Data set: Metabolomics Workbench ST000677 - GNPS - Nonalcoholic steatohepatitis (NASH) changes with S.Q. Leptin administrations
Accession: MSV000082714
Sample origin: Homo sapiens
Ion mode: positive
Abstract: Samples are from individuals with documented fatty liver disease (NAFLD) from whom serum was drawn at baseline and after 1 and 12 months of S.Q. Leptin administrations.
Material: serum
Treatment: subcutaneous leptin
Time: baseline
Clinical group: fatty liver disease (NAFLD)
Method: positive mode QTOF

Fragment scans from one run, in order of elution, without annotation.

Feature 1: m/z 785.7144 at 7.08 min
Dominant, 50-100%: 184.0729. Minor, 5-20%: 185.0763.

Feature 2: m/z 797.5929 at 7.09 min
Dominant, 50-100%: 184.0734, 786.6033. Minor, 5-20%: 185.0767, 656.5600, 749.5108. Trace, 0-5%: 625.5187, 795.1005.

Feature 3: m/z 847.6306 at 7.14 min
Dominant, 50-100%: 184.0724, 789.6118. Minor, 5-20%: 788.6110, 760.5880, 185.0744.

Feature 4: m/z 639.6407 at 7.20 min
Dominant, 50-100%: 639.6370. Major, 20-50%: 534.5289, 88.1129. Minor, 5-20%: 552.5339, 264.2700. Trace, 0-5%: 622.3068, 622.4234, 622.3308, 622.3864, 510.2873.

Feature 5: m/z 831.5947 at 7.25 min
Dominant, 50-100%: 831.5900. Minor, 5-20%: 184.0725, 528.3519. Trace, 0-5%: 772.5707, 506.3566, 773.6238, 648.5773, 506.3795, 185.0778, 648.4907.

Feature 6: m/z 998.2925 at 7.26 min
Dominant, 50-100%: 998.2914. Minor, 5-20%: 355.0688, 371.0997, 429.0891, 963.2589, 445.1210, 503.1085. Trace, 0-5%: 281.0539, 341.0162, 834.5994.

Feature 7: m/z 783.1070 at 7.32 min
Dominant, 50-100%: 723.5546, 184.0720, 599.5565, 783.1071. Major, 20-50%: 722.5532, 598.5534. Minor, 5-20%: 725.5118, 601.5106, 724.5506, 641.5600.

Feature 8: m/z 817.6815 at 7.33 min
Dominant, 50-100%: 817.6763. Major, 20-50%: 759.6348, 184.0722. Minor, 5-20%: 758.5228. Trace, 0-5%: 759.5695, 465.3484, 799.6625, 634.5294, 655.6178, 637.6016.

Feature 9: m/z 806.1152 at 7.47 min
Dominant, 50-100%: 806.1108. Minor, 5-20%: 184.0732. Trace, 0-5%: 788.6290, 605.5588, 800.5562, 663.9781, 504.3503, 748.5635, 747.6243, 764.5161.

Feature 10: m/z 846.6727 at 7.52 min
Dominant, 50-100%: 788.6176. Minor, 5-20%: 184.0728.

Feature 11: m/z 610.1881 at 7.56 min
Dominant, 50-100%: 610.1855. Major, 20-50%: 575.5031, 355.0706. Minor, 5-20%: 339.2908, 311.2586, 281.0512, 221.0839, 266.9994, 593.5173. Trace, 0-5%: 400.9858.

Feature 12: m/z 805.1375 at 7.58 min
Dominant, 50-100%: 184.0726, 788.5981, 799.6763. Major, 20-50%: 796.6555, 795.6376, 773.6556, 621.4932, 751.5134, 773.6850, 799.6381.
